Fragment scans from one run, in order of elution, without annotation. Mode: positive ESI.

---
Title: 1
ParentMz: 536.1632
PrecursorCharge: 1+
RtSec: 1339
mz: [299.0609, 281.0504, 149.0444, 415.0353, 344.9752, 167.0550, 359.0274, 221.0835, 223.0629, 341.0168]
intensity: [999, 569, 505, 434, 194, 160, 159, 103, 96, 81]

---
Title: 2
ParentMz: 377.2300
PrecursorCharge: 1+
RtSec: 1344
mz: [195.1006, 359.3821, 251.1215, 317.2348, 177.2013, 271.1606, 360.2062, 319.3394, 133.0537, 89.0420]
intensity: [999, 787, 279, 163, 139, 129, 118, 111, 110, 93]

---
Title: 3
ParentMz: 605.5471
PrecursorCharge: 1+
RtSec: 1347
mz: [587.4738, 265.2924, 588.5266, 531.4673, 545.3096, 547.5028, 543.5479, 247.2635, 521.1672, 267.3166]
intensity: [999, 783, 536, 448, 352, 321, 271, 262, 260, 231]

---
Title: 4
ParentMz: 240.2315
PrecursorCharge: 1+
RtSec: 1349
mz: [181.1414, 100.0434, 222.2291, 223.1623, 180.2187, 164.1990, 141.1811, 194.1557, 155.1731, 198.1767]
intensity: [999, 290, 225, 129, 104, 79, 73, 60, 36, 29]

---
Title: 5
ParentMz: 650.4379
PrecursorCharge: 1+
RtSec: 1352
mz: [183.9816, 633.5162, 632.5890, 307.3293, 590.2915, 184.8061, 614.4627, 565.2573, 606.1761, 591.7051]
intensity: [999, 314, 155, 117, 76, 42, 32, 30, 30, 24]

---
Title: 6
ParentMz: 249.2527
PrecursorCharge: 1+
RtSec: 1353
mz: [132.1154, 118.1612, 231.1918, 221.1781]
intensity: [999, 232, 166, 27]

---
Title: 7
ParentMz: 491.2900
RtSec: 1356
mz: [473.3982, 403.4337, 431.4138, 474.3788, 455.4164, 433.3189, 456.4522, 435.2999, 445.4857, 361.3015]
intensity: [999, 274, 186, 181, 165, 107, 106, 87, 74, 72]

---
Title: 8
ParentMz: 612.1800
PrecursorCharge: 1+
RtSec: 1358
mz: [357.0663, 355.0685, 356.0692, 221.0832, 149.0442, 285.0088, 287.0058, 299.0609, 239.0940, 301.0574]
intensity: [999, 617, 366, 275, 251, 239, 210, 189, 178, 164]

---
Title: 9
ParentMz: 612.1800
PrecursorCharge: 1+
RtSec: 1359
mz: [357.0528, 355.0524, 356.0573, 595.3151, 579.1913, 281.2368, 594.4130, 283.0576, 373.1999, 221.0219]
intensity: [999, 522, 286, 112, 91, 56, 55, 51, 51, 46]

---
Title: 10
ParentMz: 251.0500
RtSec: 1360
mz: [233.1777, 175.1937, 191.1666, 209.1976, 207.2184, 232.0519, 125.1499, 193.2368, 116.9782, 177.2186]
intensity: [999, 162, 149, 126, 74, 74, 74, 62, 57, 56]

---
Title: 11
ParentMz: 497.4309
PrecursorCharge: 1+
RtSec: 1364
mz: [480.4348, 479.3353, 283.2689, 497.4333, 284.2159, 437.3717, 439.3992, 365.3293, 461.5102, 295.1736]
intensity: [999, 412, 290, 231, 211, 139, 83, 36, 34, 32]

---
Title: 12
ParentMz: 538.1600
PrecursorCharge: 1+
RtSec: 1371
mz: [301.0578, 149.0442, 299.0605, 283.0473, 346.9728, 281.0500, 300.0611, 417.0334, 151.0410, 167.0549]
intensity: [999, 916, 803, 506, 439, 407, 345, 284, 273, 255]

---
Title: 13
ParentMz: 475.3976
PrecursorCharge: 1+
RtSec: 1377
mz: [363.3301, 457.3636, 321.3544, 460.5145, 364.4133, 419.2858, 403.4575, 458.4359, 209.2242, 415.2953]
intensity: [999, 281, 263, 188, 176, 158, 136, 76, 65, 47]

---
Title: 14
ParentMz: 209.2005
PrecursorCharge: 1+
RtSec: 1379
mz: [191.1483, 166.9640, 149.0358, 163.1761, 153.1319, 139.1355, 192.2419, 173.1699, 135.1357, 152.1432]
intensity: [999, 354, 221, 138, 87, 79, 74, 63, 57, 42]

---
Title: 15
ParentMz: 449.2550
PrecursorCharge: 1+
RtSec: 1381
mz: [431.4270, 389.1738, 433.1605, 413.4041, 432.4385, 414.2347, 375.3297, 417.3782, 391.2610, 282.0947]
intensity: [999, 200, 179, 172, 159, 96, 81, 80, 73, 72]

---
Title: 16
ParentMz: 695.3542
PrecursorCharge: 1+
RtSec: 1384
mz: [677.6511, 676.6902, 678.6703, 597.6099, 637.5250, 639.4785, 619.5005, 565.2852, 439.4647, 652.0522]
intensity: [999, 387, 350, 267, 213, 181, 160, 137, 124, 116]

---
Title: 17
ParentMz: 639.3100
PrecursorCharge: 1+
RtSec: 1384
mz: [583.2469, 527.1841, 582.2438, 639.3093, 526.1817, 394.0882, 395.0902, 393.0849, 338.0260, 337.0224]
intensity: [999, 311, 219, 163, 145, 79, 69, 44, 31, 28]

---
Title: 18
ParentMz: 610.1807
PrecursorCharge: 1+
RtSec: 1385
mz: [355.0685, 285.0086, 221.0833, 299.0607, 239.0939, 149.0443, 281.0502, 400.9831, 415.0347, 418.9939]
intensity: [999, 275, 239, 220, 152, 152, 120, 103, 94, 73]

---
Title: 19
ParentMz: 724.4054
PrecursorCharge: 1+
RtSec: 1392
mz: [706.5569, 707.5952, 705.7218, 625.6491, 664.5350, 666.6969, 618.0040, 663.5077, 689.7454, 665.6674]
intensity: [999, 490, 264, 185, 144, 129, 95, 93, 91, 90]

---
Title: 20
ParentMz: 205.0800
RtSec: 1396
mz: [187.2293, 145.1690, 161.0536, 163.1833, 122.9226, 188.1341, 135.1810, 164.0829, 181.1638, 141.1258]
intensity: [999, 534, 226, 212, 170, 164, 154, 138, 57, 55]

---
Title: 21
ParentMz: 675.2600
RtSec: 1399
mz: [657.6546, 184.1344, 615.4708, 656.7527, 614.6403, 524.1411, 658.5542, 545.3682, 617.5779, 459.3836]
intensity: [999, 388, 286, 264, 239, 234, 198, 195, 178, 140]

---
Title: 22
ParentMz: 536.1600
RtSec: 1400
mz: [299.0610, 281.0504, 415.0354, 149.0445, 359.0276, 167.0549, 344.9752, 503.1056, 221.0835, 223.0629]
intensity: [999, 579, 576, 383, 161, 124, 113, 109, 93, 85]

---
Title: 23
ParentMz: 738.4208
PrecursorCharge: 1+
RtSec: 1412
mz: [720.7102, 721.6909, 653.2971, 706.5140, 680.4745, 702.6531, 510.1287, 677.3959, 608.5355, 552.5703]
intensity: [999, 520, 271, 261, 254, 204, 185, 185, 173, 169]

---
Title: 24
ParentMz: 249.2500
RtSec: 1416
mz: [132.0864, 118.1321, 231.1551, 232.0897, 193.2274]
intensity: [999, 292, 166, 43, 21]

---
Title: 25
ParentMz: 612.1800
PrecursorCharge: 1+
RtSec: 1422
mz: [285.0084, 357.0662, 149.0442, 287.0053, 355.0681, 221.0830, 299.0606, 301.0574, 239.0936, 286.0083]
intensity: [999, 798, 753, 716, 507, 472, 384, 383, 366, 366]

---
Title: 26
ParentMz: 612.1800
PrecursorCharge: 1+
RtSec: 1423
mz: [357.1219, 355.1280, 356.1373, 595.3568, 579.3230, 594.3778, 373.2296, 281.0373, 371.1675, 221.1066]
intensity: [999, 555, 354, 129, 106, 64, 50, 47, 39, 35]

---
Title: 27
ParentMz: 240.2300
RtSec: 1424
mz: [181.2250, 222.1799, 164.2100, 223.2030, 169.1640, 184.1776, 194.1826]
intensity: [999, 194, 151, 130, 39, 22, 21]

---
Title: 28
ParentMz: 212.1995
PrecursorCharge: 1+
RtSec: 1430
mz: [153.1488, 194.1336, 152.0773, 195.1998, 154.1512, 136.1128, 115.1163, 151.1356, 165.1355, 166.1703]
intensity: [999, 998, 554, 387, 241, 164, 116, 114, 96, 94]

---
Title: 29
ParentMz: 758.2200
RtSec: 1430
mz: [184.0727, 299.0608, 359.0272, 149.0444, 281.0503, 415.0355, 355.0689, 341.0167, 221.0835, 225.0421]
intensity: [999, 516, 387, 365, 293, 215, 195, 194, 180, 158]

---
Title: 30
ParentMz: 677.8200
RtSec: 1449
mz: [184.0726, 185.0765, 133.0854, 291.2320, 227.1974, 99.1336]
intensity: [999, 115, 80, 41, 22, 21]

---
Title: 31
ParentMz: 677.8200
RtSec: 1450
mz: [661.5548, 659.5558, 660.6723, 184.0471, 619.5703, 617.5227, 593.2648, 291.2866, 547.4249, 601.5316]
intensity: [999, 212, 189, 181, 112, 107, 82, 60, 54, 39]

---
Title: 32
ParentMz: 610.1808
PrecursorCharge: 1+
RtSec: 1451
mz: [355.0685, 285.0085, 221.0833, 299.0607, 239.0938, 149.0442, 281.0501, 400.9833, 415.0350, 418.9938]
intensity: [999, 293, 247, 221, 169, 155, 131, 107, 95, 86]

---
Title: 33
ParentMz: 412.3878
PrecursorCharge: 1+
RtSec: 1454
mz: [352.3202, 273.0262, 301.1415, 328.0761, 395.1951, 360.1051, 172.0015, 371.8134, 133.8202, 104.0608]
intensity: [999, 841, 462, 354, 326, 325, 308, 291, 286, 284]

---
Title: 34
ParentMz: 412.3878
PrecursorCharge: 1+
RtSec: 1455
mz: [395.2891, 394.3164, 352.4238, 353.2219, 377.3536, 403.9499, 301.2846, 273.1177, 350.3190, 380.3446]
intensity: [999, 875, 610, 195, 161, 155, 142, 120, 116, 94]

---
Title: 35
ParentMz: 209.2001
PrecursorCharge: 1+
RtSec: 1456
mz: [191.1959, 167.1461, 149.0429, 153.1816, 151.1087, 152.1390, 177.2245, 173.1195, 123.0290, 135.1725]
intensity: [999, 360, 347, 95, 59, 52, 51, 45, 27, 21]

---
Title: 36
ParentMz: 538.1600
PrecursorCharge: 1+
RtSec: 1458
mz: [301.0578, 299.0606, 149.0443, 417.0331, 283.0473, 281.0500, 300.0612, 346.9726, 167.0549, 151.0409]
intensity: [999, 888, 851, 681, 563, 479, 436, 317, 249, 231]

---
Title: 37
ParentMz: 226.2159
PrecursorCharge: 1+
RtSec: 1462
mz: [167.1934, 166.1900, 208.2369, 141.0928, 150.1823, 209.2467, 152.1507, 122.1042, 169.2032, 182.1730]
intensity: [999, 467, 285, 229, 208, 191, 44, 42, 30, 22]

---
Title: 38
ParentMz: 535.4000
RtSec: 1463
mz: [133.0854, 177.1113, 102.0672, 124.0804, 221.1381, 117.0911, 131.0699, 97.1005, 385.1760, 199.1242]
intensity: [999, 461, 169, 109, 100, 88, 70, 67, 66, 60]

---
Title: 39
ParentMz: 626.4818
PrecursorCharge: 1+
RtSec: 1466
mz: [609.5191, 283.3400, 608.4011, 514.4205, 610.5342, 541.1565, 573.5655, 371.2611]
intensity: [999, 313, 106, 40, 36, 29, 22, 20]

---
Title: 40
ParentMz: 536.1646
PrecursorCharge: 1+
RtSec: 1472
mz: [300.0613, 299.0609, 149.0444, 416.0357, 282.0507, 281.0504, 360.0282, 345.9759, 167.0548, 415.0348]
intensity: [999, 921, 733, 662, 582, 520, 208, 207, 204, 195]

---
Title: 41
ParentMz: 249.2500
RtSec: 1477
mz: [132.1619, 118.1192, 231.2501, 189.1158]
intensity: [999, 259, 127, 32]

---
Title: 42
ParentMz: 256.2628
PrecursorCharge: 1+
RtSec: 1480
mz: [256.2602, 239.1122, 238.2019, 196.1298, 221.1623, 200.2291, 197.1929, 137.1085, 192.2354, 152.8653]
intensity: [999, 574, 554, 219, 90, 88, 63, 52, 40, 40]

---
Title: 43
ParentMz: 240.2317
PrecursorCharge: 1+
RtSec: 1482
mz: [181.2224, 100.1176, 223.2661, 222.1909, 164.1705, 141.1232, 136.1755, 156.1454, 123.1118, 194.1096]
intensity: [999, 595, 279, 219, 138, 99, 58, 57, 49, 43]

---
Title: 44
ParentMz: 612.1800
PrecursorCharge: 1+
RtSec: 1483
mz: [357.0666, 285.0087, 287.0057, 149.0444, 355.0687, 221.0834, 299.0609, 239.0939, 301.0579, 356.0695]
intensity: [999, 889, 758, 648, 586, 555, 402, 398, 378, 361]

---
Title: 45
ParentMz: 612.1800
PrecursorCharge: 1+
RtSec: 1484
mz: [357.1240, 355.1270, 356.1440, 579.1509, 595.4599, 594.4783, 373.1940, 283.1139, 281.1592, 372.1493]
intensity: [999, 608, 398, 110, 110, 73, 66, 44, 39, 30]

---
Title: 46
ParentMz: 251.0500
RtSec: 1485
mz: [233.1987, 175.0922, 209.2640, 193.1345, 191.2259, 163.1395, 205.1982, 215.2574, 234.1049, 117.0543]
intensity: [999, 163, 156, 132, 126, 104, 104, 101, 81, 79]

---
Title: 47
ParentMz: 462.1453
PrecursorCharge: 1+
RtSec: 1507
mz: [445.2467, 443.5028, 377.3495, 427.3577, 402.3217, 453.9649, 418.3424, 399.4206, 426.3974]
intensity: [999, 63, 51, 43, 30, 24, 22, 22, 21]

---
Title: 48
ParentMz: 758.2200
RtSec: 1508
mz: [184.0726, 299.0607, 359.0274, 415.0350, 281.0501, 355.0686, 149.0443, 429.0871, 341.0161, 221.0833]
intensity: [999, 611, 410, 378, 343, 304, 290, 223, 202, 177]

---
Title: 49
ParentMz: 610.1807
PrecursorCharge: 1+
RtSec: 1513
mz: [355.0689, 285.0089, 221.0836, 299.0610, 149.0445, 239.0941, 281.0503, 400.9839, 415.0354, 310.2813]
intensity: [999, 294, 254, 220, 163, 159, 122, 107, 97, 91]

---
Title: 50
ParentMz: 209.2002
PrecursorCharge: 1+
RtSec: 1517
mz: [191.1775, 149.0691, 167.0536, 151.0940, 182.1659, 192.1086, 153.1260, 124.1592, 135.0886, 181.1427]
intensity: [999, 300, 256, 202, 131, 99, 82, 68, 61, 57]

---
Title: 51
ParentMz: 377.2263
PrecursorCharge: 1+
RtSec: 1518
mz: [359.2487, 317.2203, 321.2640, 360.3207, 341.3491, 195.1883, 333.0804, 319.1568, 342.2534, 263.0728]
intensity: [999, 240, 229, 219, 142, 104, 76, 76, 75, 69]

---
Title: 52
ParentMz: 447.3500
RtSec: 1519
mz: [438.9629, 431.1464, 429.3316, 289.2148, 141.1136, 430.3384, 307.2446, 389.3729, 387.2820, 343.0564]
intensity: [999, 488, 189, 113, 89, 78, 65, 35, 31, 25]

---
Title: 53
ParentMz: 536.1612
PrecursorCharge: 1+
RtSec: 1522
mz: [299.0609, 281.0502, 149.0444, 415.0352, 344.9752, 359.0273, 167.0549, 221.0835, 223.0628, 341.0167]
intensity: [999, 583, 485, 448, 212, 164, 163, 112, 109, 79]

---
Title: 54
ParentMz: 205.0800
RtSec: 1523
mz: [187.1114, 187.0744, 135.1159, 163.1114, 162.9286, 159.1177, 187.9240, 135.0802, 121.1001, 163.0748]
intensity: [999, 986, 938, 912, 889, 835, 795, 649, 593, 533]

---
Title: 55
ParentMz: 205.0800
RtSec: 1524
mz: [187.1332, 148.9907, 145.0158, 147.1514, 163.1662, 164.0273, 188.1285, 161.1218, 159.1939, 83.0723]
intensity: [999, 650, 554, 374, 331, 156, 125, 120, 83, 67]

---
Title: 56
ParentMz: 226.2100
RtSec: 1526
mz: [167.1558, 166.1006, 208.2017, 150.1154, 86.0569, 209.2621, 141.1731, 100.1219, 194.2031, 184.2105]
intensity: [999, 466, 321, 227, 190, 180, 159, 154, 53, 51]

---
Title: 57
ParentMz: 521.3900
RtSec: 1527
mz: [503.4058, 504.4360, 461.3127, 463.3634, 505.1939, 433.2965, 486.3953, 371.1472, 477.3059, 447.3371]
intensity: [999, 306, 204, 122, 112, 92, 87, 78, 75, 67]

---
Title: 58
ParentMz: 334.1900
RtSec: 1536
mz: [316.3044, 208.1708, 141.1336, 317.1489, 180.0993, 246.2378, 123.0405, 204.2218, 127.0437, 109.1456]
intensity: [999, 382, 163, 124, 93, 60, 55, 53, 52, 52]

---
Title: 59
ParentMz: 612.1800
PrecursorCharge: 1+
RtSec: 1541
mz: [357.0662, 355.0684, 356.0693, 221.0833, 285.0085, 149.0443, 287.0058, 299.0605, 239.0939, 301.0577]
intensity: [999, 611, 356, 320, 320, 249, 243, 200, 194, 165]

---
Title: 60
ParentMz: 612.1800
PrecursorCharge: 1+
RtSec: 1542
mz: [357.0749, 355.0927, 356.0710, 595.3300, 579.0714, 594.4433, 357.7318, 373.1615, 283.0800, 221.0548]
intensity: [999, 544, 435, 118, 113, 67, 49, 47, 43, 42]

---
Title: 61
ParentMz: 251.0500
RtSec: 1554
mz: [233.1770, 209.1834, 191.1879, 205.1214, 215.2647, 175.0901, 123.1519, 117.1552, 193.1869, 223.1454]
intensity: [999, 270, 199, 194, 181, 180, 127, 93, 81, 77]

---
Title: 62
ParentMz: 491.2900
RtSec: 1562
mz: [473.4253, 483.0223, 474.2669, 379.3046, 431.4483, 433.3777, 455.4353, 403.3849, 447.5222, 361.3571]
intensity: [999, 650, 249, 211, 182, 169, 145, 135, 108, 100]

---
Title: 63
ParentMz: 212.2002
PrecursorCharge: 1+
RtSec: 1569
mz: [194.2305, 154.1242, 152.1685, 86.0442, 100.1281, 195.2221, 166.1718, 146.9832, 179.1960, 123.0780]
intensity: [999, 490, 457, 410, 180, 164, 133, 133, 126, 78]

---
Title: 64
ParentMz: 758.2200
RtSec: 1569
mz: [184.0726, 299.0607, 359.0273, 415.0349, 281.0500, 355.0683, 149.0443, 429.0872, 341.0167, 221.0832]
intensity: [999, 560, 408, 328, 294, 293, 248, 190, 172, 162]

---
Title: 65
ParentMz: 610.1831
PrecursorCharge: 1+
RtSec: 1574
mz: [355.0689, 285.0089, 221.0836, 299.0609, 239.0941, 149.0445, 281.0505, 400.9839, 415.0353, 418.9942]
intensity: [999, 275, 253, 220, 162, 156, 120, 98, 97, 77]

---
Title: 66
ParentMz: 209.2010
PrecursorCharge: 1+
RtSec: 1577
mz: [191.1400, 149.0655, 151.1884, 167.1424, 153.1685, 181.1239, 191.9952, 133.1241, 135.1438, 137.1244]
intensity: [999, 368, 163, 154, 140, 102, 96, 72, 58, 40]

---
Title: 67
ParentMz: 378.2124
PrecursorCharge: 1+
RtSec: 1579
mz: [360.3185, 361.3370, 343.1259, 251.2883, 318.3247, 362.2363, 99.1076, 316.2720, 277.2321, 320.1410]
intensity: [999, 585, 150, 128, 91, 91, 76, 76, 75, 73]

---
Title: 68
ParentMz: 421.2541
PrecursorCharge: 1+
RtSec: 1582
mz: [403.3109, 155.0919, 363.3367, 361.2914, 404.2311, 385.2350, 347.3840, 345.3333, 333.2451, 277.1775]
intensity: [999, 160, 123, 112, 100, 92, 68, 50, 49, 49]

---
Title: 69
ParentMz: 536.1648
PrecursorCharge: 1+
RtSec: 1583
mz: [299.0608, 281.0502, 149.0443, 415.0351, 344.9750, 359.0273, 167.0549, 223.0628, 221.0833, 341.0165]
intensity: [999, 578, 484, 462, 213, 167, 155, 105, 101, 86]

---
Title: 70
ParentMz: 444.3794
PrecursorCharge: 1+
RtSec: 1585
mz: [427.2940, 426.3885, 325.3900, 359.2109, 409.1764, 381.2254, 385.2386, 386.2728, 324.1829, 400.2782]
intensity: [999, 654, 533, 308, 230, 145, 142, 138, 128, 103]

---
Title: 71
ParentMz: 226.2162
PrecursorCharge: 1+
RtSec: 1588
mz: [208.1742, 209.1147, 167.1539, 173.1805, 191.1596, 166.1695, 150.1040, 100.1070, 122.1483, 168.1568]
intensity: [999, 571, 505, 283, 270, 228, 165, 80, 52, 34]

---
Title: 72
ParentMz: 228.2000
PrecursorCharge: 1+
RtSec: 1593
mz: [211.1285, 193.1407, 175.1105, 210.1736, 211.9814, 97.1350, 170.2086]
intensity: [999, 875, 349, 173, 28, 21, 21]

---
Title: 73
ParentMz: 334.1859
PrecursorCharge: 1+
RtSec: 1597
mz: [317.2239, 316.3278, 97.1285, 101.0572, 169.1520, 149.0905, 171.0495, 157.1856, 125.0985, 299.2425]
intensity: [999, 759, 278, 277, 228, 216, 179, 157, 132, 129]

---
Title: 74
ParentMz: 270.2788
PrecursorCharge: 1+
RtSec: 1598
mz: [228.1812, 252.2416, 253.1687, 234.1770, 229.0078, 210.1849, 235.2563, 207.2289, 209.1972]
intensity: [999, 276, 145, 62, 47, 39, 34, 33, 21]

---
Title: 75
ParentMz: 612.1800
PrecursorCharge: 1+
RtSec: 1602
mz: [357.0660, 355.0682, 356.0691, 221.0831, 149.0442, 285.0084, 287.0056, 299.0605, 239.0938, 301.0577]
intensity: [999, 624, 378, 264, 242, 224, 210, 185, 183, 145]

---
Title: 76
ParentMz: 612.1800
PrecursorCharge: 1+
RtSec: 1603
mz: [357.0603, 355.0509, 356.0511, 595.2925, 579.2501, 373.1451, 281.1184, 594.5049, 283.0574, 221.0834]
intensity: [999, 517, 325, 114, 60, 57, 48, 45, 40, 39]

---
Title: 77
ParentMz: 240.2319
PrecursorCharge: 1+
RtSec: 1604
mz: [181.1522, 100.0770, 222.1841, 223.2333, 164.1863, 141.0637, 180.1637, 139.0874, 155.1745, 136.1798]
intensity: [999, 324, 186, 180, 158, 98, 77, 38, 31, 30]

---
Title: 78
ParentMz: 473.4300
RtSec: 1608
mz: [455.3708, 456.4092, 413.3270, 417.4377, 385.2787, 415.4465, 283.3383, 432.3349, 363.9521, 343.3056]
intensity: [999, 738, 265, 262, 205, 171, 102, 98, 91, 90]

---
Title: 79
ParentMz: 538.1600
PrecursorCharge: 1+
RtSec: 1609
mz: [301.0581, 299.0610, 149.0444, 417.0337, 283.0475, 281.0504, 300.0613, 346.9730, 167.0551, 151.0411]
intensity: [999, 895, 828, 778, 535, 491, 364, 265, 259, 241]

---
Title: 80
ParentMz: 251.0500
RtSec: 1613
mz: [233.1511, 209.0979, 191.1927, 205.0943, 215.1137, 175.1451, 117.1201, 123.0533, 223.2178, 193.1447]
intensity: [999, 253, 164, 161, 134, 133, 131, 121, 90, 71]

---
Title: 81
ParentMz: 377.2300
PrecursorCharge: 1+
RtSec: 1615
mz: [359.2883, 317.1942, 319.2867, 195.1396, 251.2264, 341.3319, 321.1770, 333.2741, 335.3002, 359.9966]
intensity: [999, 316, 270, 252, 170, 109, 106, 100, 97, 94]

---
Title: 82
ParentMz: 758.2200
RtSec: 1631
mz: [184.0726, 299.0606, 359.0273, 281.0502, 415.0348, 355.0682, 149.0443, 221.0834, 429.0865, 341.0162]
intensity: [999, 578, 336, 325, 317, 292, 256, 180, 179, 172]

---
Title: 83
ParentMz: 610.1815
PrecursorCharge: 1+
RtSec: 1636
mz: [355.0686, 285.0087, 221.0834, 299.0608, 149.0443, 239.0940, 281.0503, 400.9836, 415.0350, 418.9939]
intensity: [999, 275, 245, 206, 155, 153, 117, 108, 98, 81]

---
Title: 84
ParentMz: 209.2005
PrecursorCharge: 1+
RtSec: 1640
mz: [191.1614, 149.0974, 167.1776, 163.0996, 99.0542, 137.1636, 107.1176, 200.8508, 177.1490]
intensity: [999, 330, 255, 103, 49, 46, 28, 20, 20]

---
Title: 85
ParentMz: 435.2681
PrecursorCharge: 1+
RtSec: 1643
mz: [98.9838, 210.9488, 109.1007, 212.9460, 95.0859, 137.1307, 208.9516, 288.2781]
intensity: [999, 160, 62, 43, 35, 23, 23, 22]

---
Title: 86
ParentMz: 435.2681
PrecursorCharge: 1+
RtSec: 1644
mz: [417.3582, 322.9422, 324.9879, 321.0089, 375.2698, 399.4029, 210.9686, 418.2776, 377.1664, 389.4000]
intensity: [999, 922, 420, 326, 307, 179, 166, 151, 147, 129]

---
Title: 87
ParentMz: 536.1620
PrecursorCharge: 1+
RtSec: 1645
mz: [299.0607, 281.0501, 149.0443, 415.0349, 344.9749, 359.0273, 167.0549, 221.0833, 223.0626, 341.0167]
intensity: [999, 561, 477, 429, 200, 164, 145, 102, 97, 77]

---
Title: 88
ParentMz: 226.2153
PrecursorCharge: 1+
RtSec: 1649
mz: [167.1217, 208.0989, 166.0470, 150.1887, 209.0740, 100.0795, 141.0974, 155.1777, 168.1961, 154.1427]
intensity: [999, 390, 382, 215, 203, 187, 155, 73, 54, 50]

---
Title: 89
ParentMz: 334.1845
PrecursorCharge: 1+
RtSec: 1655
mz: [316.3008, 317.2155, 169.1439, 97.0994, 249.2003, 274.2402, 141.1290, 113.1065, 101.1160, 299.1872]
intensity: [999, 452, 120, 112, 107, 106, 104, 102, 98, 95]

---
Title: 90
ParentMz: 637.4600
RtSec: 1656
mz: [629.2035, 581.3562, 502.8828, 620.3340, 393.1108, 619.5317, 378.0355, 356.0397, 585.3033, 385.3293]
intensity: [999, 196, 79, 60, 45, 43, 37, 32, 28, 27]

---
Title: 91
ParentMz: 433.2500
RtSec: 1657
mz: [98.9839, 210.9491, 208.9523, 320.9183, 322.9151, 212.9461]
intensity: [999, 323, 237, 59, 50, 32]

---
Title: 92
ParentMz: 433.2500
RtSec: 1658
mz: [320.9474, 323.0309, 415.3936, 416.3407, 210.9929, 319.0286, 321.9569, 275.1538, 324.0047, 397.1972]
intensity: [999, 701, 474, 319, 150, 139, 95, 94, 91, 67]

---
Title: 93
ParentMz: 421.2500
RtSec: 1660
mz: [403.3775, 155.0545, 361.4192, 385.2672, 363.3977, 404.3779, 347.3084, 375.3871, 267.3344, 333.3109]
intensity: [999, 256, 190, 129, 125, 121, 105, 89, 81, 80]

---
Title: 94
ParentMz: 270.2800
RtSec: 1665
mz: [252.2381, 253.1544, 210.2375, 198.0979, 211.8141, 163.1372, 192.1876, 214.2412, 225.1038, 81.1149]
intensity: [999, 393, 121, 76, 75, 74, 66, 66, 62, 57]

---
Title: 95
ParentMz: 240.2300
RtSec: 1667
mz: [181.1759, 100.1241, 222.2460, 141.1705, 164.1411, 182.1081, 136.0995, 168.2027, 196.1893, 195.1487]
intensity: [999, 330, 242, 145, 125, 68, 54, 39, 36, 34]

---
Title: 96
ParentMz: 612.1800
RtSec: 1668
mz: [357.0663, 355.0684, 285.0085, 356.0689, 221.0833, 149.0442, 287.0056, 299.0604, 239.0936, 301.0577]
intensity: [999, 639, 426, 390, 365, 365, 342, 278, 229, 223]

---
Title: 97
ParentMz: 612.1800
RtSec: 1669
mz: [357.0873, 595.5286, 355.0894, 356.0974, 579.1506, 594.6173, 371.1804, 373.2057, 593.5389, 283.0657]
intensity: [999, 902, 555, 365, 79, 76, 60, 46, 41, 40]

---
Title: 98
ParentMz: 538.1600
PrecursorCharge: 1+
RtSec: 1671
mz: [301.0578, 299.0606, 149.0443, 417.0332, 283.0473, 281.0501, 300.0611, 346.9728, 361.0247, 167.0546]
intensity: [999, 886, 856, 805, 559, 451, 437, 269, 238, 236]

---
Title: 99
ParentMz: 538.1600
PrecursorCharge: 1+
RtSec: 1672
mz: [521.1702, 505.2030, 283.1302, 281.0381, 282.0912, 519.4905, 522.1161]
intensity: [999, 307, 100, 82, 42, 27, 20]

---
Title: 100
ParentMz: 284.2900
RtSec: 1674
mz: [266.2307, 267.2535, 224.2282, 248.2765, 249.2863, 239.2777, 238.2325, 123.1363, 256.9180, 240.2641]
intensity: [999, 551, 516, 209, 145, 122, 97, 86, 75, 62]

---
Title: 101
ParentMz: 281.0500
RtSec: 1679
mz: [263.1799, 207.1214, 235.2697, 245.3054, 221.1892, 223.2276, 264.1557, 181.2057, 193.2201, 253.1867]
intensity: [999, 231, 224, 207, 129, 119, 88, 58, 56, 55]

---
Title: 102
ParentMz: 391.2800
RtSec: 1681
mz: [279.1248, 148.9713, 113.0865, 373.2487, 251.0292, 166.9597, 261.1490, 71.0863, 374.2672, 333.1802]
intensity: [999, 900, 306, 266, 189, 187, 179, 89, 52, 41]

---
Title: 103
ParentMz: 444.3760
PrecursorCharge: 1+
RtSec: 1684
mz: [427.3116, 426.4839, 311.3839, 359.2156, 325.4012, 409.4160, 385.2059, 429.0993, 387.3137, 399.4436]
intensity: [999, 690, 484, 217, 187, 183, 167, 162, 116, 96]

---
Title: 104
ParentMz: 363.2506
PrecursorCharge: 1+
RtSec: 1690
mz: [251.1244, 149.0228, 138.9997, 109.1007, 251.1946, 95.0854, 123.0804, 121.1012, 123.1162, 133.0855]
intensity: [999, 703, 322, 55, 51, 46, 42, 35, 32, 27]

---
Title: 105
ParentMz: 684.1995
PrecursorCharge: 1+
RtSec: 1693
mz: [429.1815, 355.1094, 341.0824, 666.6105, 445.2588, 281.0742, 221.1020]
intensity: [999, 171, 150, 42, 26, 23, 23]

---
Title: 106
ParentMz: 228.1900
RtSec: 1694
mz: [211.1559, 193.1307, 175.1223, 210.1725, 151.1479, 97.1196, 170.1332, 95.0758, 147.1428]
intensity: [999, 893, 318, 175, 35, 27, 26, 22, 21]

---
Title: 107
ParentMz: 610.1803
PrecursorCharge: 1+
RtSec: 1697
mz: [355.0687, 285.0088, 221.0835, 299.0608, 239.0940, 149.0444, 281.0503, 400.9834, 415.0354, 418.9940]
intensity: [999, 271, 241, 218, 168, 157, 116, 101, 98, 70]

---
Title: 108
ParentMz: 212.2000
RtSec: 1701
mz: [194.1743, 152.1506, 153.1820, 170.1253, 154.1781, 136.1582, 72.1040, 140.1576, 138.0952, 150.1324]
intensity: [999, 537, 411, 260, 189, 187, 156, 132, 78, 77]

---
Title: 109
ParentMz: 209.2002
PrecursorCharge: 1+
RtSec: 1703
mz: [191.1500, 167.1715, 149.0865, 153.0468, 163.1005, 192.1877, 151.0731, 139.1563, 113.1329, 181.2177]
intensity: [999, 335, 179, 160, 122, 121, 98, 65, 50, 45]

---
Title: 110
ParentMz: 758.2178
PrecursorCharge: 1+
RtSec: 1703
mz: [184.0725, 299.0605, 149.0441, 359.0269, 281.0499, 225.0417, 221.0832, 341.0162, 344.9744, 239.0936]
intensity: [999, 455, 385, 308, 283, 216, 159, 145, 141, 121]

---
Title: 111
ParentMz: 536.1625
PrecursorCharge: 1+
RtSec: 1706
mz: [299.0608, 281.0502, 149.0443, 415.0350, 344.9750, 359.0273, 167.0549, 223.0626, 221.0834, 341.0164]
intensity: [999, 551, 489, 431, 214, 157, 155, 101, 99, 73]

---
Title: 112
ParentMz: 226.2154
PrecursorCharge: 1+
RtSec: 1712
mz: [167.1281, 208.1074, 166.0626, 209.0922, 150.1759, 141.1453, 191.2377, 173.0729, 155.2028, 167.9986]
intensity: [999, 589, 427, 264, 158, 149, 107, 74, 49, 46]

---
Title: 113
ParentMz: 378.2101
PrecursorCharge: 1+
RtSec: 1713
mz: [360.3246, 361.2448, 318.3278, 113.1390, 99.1321, 237.2758, 114.9926, 167.1386, 333.3734, 300.3235]
intensity: [999, 464, 104, 101, 85, 72, 71, 69, 67, 67]

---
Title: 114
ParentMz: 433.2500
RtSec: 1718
mz: [98.9839, 210.9490, 208.9523, 320.9184, 212.9454, 322.9153]
intensity: [999, 334, 273, 72, 39, 32]

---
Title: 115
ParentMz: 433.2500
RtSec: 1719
mz: [320.9249, 323.0020, 415.3769, 416.3147, 210.9831, 321.9701, 318.9621, 397.3032, 345.2706, 209.1497]
intensity: [999, 788, 398, 206, 186, 125, 97, 84, 80, 68]

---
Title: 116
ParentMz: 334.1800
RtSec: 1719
mz: [317.2825, 109.1005, 101.0595, 123.1162, 115.0749, 99.0438, 169.0855, 123.0801, 113.0594, 97.0646]
intensity: [999, 288, 206, 191, 189, 182, 182, 170, 161, 134]

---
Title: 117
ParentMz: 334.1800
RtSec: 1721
mz: [317.2810, 316.3463, 299.3702, 97.1143, 109.1286, 169.1740, 141.1536, 113.0430, 171.0829, 137.0918]
intensity: [999, 228, 191, 119, 108, 106, 90, 86, 81, 79]

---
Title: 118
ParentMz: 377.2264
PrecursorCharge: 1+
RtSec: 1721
mz: [109.1013, 123.0796, 95.0853, 121.1000, 203.1792, 107.0854, 116.0917, 149.0230, 240.9642, 360.1935]
intensity: [999, 793, 645, 497, 481, 444, 425, 404, 394, 372]

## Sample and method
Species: Homo sapiens
Acquired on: LTQ Orbitrap Velos
Time: 36 h
Treatment: icMERS-CoV infection
Material: primary lung fibroblasts
Method: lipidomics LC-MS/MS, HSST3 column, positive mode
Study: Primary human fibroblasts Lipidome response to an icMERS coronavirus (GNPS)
